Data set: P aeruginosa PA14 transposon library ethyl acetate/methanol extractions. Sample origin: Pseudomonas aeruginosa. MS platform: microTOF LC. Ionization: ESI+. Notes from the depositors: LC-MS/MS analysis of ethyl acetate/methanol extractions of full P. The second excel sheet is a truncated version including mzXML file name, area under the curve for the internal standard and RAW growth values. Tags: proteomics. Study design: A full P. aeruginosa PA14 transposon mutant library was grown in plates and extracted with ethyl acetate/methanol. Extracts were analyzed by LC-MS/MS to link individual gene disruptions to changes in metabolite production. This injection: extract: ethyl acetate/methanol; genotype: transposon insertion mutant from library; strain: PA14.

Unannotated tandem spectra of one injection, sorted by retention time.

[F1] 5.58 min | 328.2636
{"peak_list": [[151.0078,99],[159.0712,97],[167.0000,95],[168.0860,99],[172.0725,221],[184.0751,293],[199.0888,67],[271.1129,81],[326.2481,731],[328.2630,999]]}

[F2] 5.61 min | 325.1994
{"peak_list": [[144.0483,283],[146.0287,385],[159.0670,629],[172.0782,637],[184.0764,999],[185.0767,511],[186.0846,409],[190.0328,268],[205.0779,268],[227.0991,433]]}

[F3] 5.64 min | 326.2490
{"peak_list": [[159.0664,259],[172.0751,125],[184.0758,404],[185.0790,167],[186.0880,81],[253.1131,74],[263.1190,56],[273.1384,83],[275.1118,58],[326.2458,999]]}

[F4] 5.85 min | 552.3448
{"peak_list": [[169.0458,247],[171.1310,489],[181.1674,247],[199.1696,620],[211.1276,694],[245.1009,337],[273.1385,284],[357.1862,999],[385.2154,862],[409.2924,731]]}

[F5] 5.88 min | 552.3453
{"peak_list": [[153.1220,281],[181.1518,193],[211.1311,567],[239.1586,176],[263.0367,156],[305.1220,200],[357.1863,596],[385.2236,220],[409.1664,147],[409.2896,999]]}

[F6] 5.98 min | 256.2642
{"peak_list": [[88.0826,99],[95.0726,99],[102.0946,148],[105.0590,102],[116.0944,93],[130.1342,102],[186.0526,290],[195.1420,96],[212.2406,105],[256.2618,999]]}

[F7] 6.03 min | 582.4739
{"peak_list": [[81.0678,80],[102.0882,82],[211.1279,101],[291.1554,82],[311.2905,185],[368.3463,999],[369.3488,174],[394.3689,105],[435.3062,112],[582.4823,123]]}

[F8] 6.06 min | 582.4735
{"peak_list": [[102.0883,297],[109.0155,100],[151.1486,100],[311.2907,192],[312.2955,159],[357.1843,89],[368.3538,999],[369.3544,178],[435.3083,205],[436.3140,103]]}

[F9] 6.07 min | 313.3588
{"peak_list": [[135.0463,549],[146.0566,582],[175.0653,790],[176.0662,351],[188.0696,999],[202.0766,417],[202.1673,428],[208.1194,406],[252.2534,549],[296.3235,615]]}

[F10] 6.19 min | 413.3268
{"peak_list": [[81.0737,999],[159.0143,558],[161.1272,535],[248.1704,604],[299.1826,627],[322.1881,535],[330.0614,697],[344.2220,465],[391.2573,488]]}

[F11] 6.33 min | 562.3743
{"peak_list": [[95.0900,52],[115.0736,58],[176.1212,53],[181.1572,53],[199.1640,49],[330.0729,50],[378.2176,49],[406.8545,55],[559.4086,104],[562.3714,999]]}

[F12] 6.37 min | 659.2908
{"peak_list": [[133.0886,65],[210.0737,55],[242.7877,55],[261.1691,44],[299.2820,67],[365.9110,63],[391.1566,43],[393.0818,43],[591.4069,41],[659.2852,999]]}

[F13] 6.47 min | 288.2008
{"peak_list": [[147.0627,71],[175.0601,310],[186.0557,381],[187.0574,147],[188.0667,223],[202.0839,93],[231.1610,79],[273.2064,80],[286.1786,455],[288.1988,999]]}

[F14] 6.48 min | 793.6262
{"peak_list": [[206.1564,166],[221.1727,880],[222.1803,162],[249.1629,164],[250.1788,999],[251.1829,197],[266.1746,559],[267.1776,127],[362.3025,241],[406.3177,287]]}

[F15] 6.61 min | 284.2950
{"peak_list": [[129.0680,96],[146.0609,313],[174.0552,175],[175.0637,279],[186.0554,629],[188.0739,234],[214.0866,105],[226.0986,388],[282.1522,168],[284.2954,999]]}

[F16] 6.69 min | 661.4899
{"peak_list": [[301.1370,97],[336.8468,126],[339.2258,156],[372.2906,101],[383.1296,97],[388.3499,110],[395.2259,114],[495.2822,101],[659.3236,188],[661.4873,999]]}

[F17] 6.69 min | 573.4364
{"peak_list": [[71.0835,112],[131.1178,112],[182.1179,85],[271.2457,69],[283.2701,69],[362.2862,71],[429.2024,107],[455.3524,85],[569.4172,71],[573.4305,999]]}

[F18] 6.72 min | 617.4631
{"peak_list": [[85.9897,55],[327.2419,48],[345.2161,54],[348.2664,67],[353.3163,61],[441.2233,57],[514.3722,54],[538.2943,52],[556.4874,65],[617.4607,999]]}

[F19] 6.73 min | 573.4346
{"peak_list": [[86.1020,96],[201.0995,118],[251.2020,90],[257.0649,105],[264.1959,84],[288.1772,115],[329.1934,81],[447.2419,112],[493.4827,74],[573.4305,999]]}

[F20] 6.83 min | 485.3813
{"peak_list": [[107.0677,67],[185.0023,46],[219.1681,62],[296.2130,48],[382.2693,55],[427.3952,44],[443.2738,44],[482.2926,67],[483.4662,112],[485.3805,999]]}

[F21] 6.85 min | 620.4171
{"peak_list": [[88.0409,69],[166.0840,64],[188.1105,68],[210.1200,66],[251.1617,60],[260.1607,108],[304.1202,69],[595.8642,75],[618.4642,75],[620.4135,999]]}

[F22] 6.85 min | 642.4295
{"peak_list": [[133.0813,93],[177.1182,88],[188.1018,125],[284.2583,85],[286.1852,130],[288.1995,133],[377.2021,99],[405.3262,113],[427.3826,85],[642.4296,999]]}

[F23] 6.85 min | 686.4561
{"peak_list": [[133.0886,79],[177.1186,108],[201.1086,69],[232.1314,81],[311.2871,69],[327.1037,86],[383.1801,79],[489.5263,93],[513.3890,71],[686.4536,999]]}

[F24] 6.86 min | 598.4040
{"peak_list": [[112.0377,101],[144.0714,94],[175.0620,79],[177.1124,86],[243.1156,86],[275.0808,86],[500.4171,74],[546.8763,84],[596.4355,82],[598.3987,999]]}

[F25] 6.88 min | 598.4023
{"peak_list": [[90.0618,44],[97.0579,57],[177.1124,44],[260.1400,54],[281.1288,53],[324.2279,43],[394.2132,49],[455.3472,46],[559.3933,57],[598.3995,999]]}

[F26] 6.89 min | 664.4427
{"peak_list": [[89.0573,118],[155.0051,114],[210.1106,124],[245.1372,141],[288.1981,461],[312.2887,121],[333.1489,148],[408.2443,118],[658.8419,118],[664.4465,999]]}

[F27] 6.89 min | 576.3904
{"peak_list": [[89.0576,87],[134.1052,82],[147.1092,96],[175.0908,94],[177.1172,77],[210.1199,75],[221.1354,96],[258.1699,77],[435.2056,84],[576.3875,999]]}

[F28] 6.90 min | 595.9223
{"peak_list": [[71.0836,863],[133.0812,908],[144.0751,931],[166.0959,885],[222.1413,681],[287.1456,659],[314.2178,681],[375.1867,863],[530.3529,659],[561.0076,999]]}

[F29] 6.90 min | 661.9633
{"peak_list": [[161.1110,578],[188.1017,702],[260.1708,421],[280.0825,453],[286.1830,999],[469.3735,468],[472.3473,468],[528.3145,453],[552.3153,484],[620.3834,593]]}

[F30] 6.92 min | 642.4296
{"peak_list": [[83.0831,47],[133.0812,82],[166.0921,63],[197.2136,50],[288.1917,95],[311.2870,86],[440.4203,47],[457.3408,50],[518.8924,50],[642.4300,999]]}
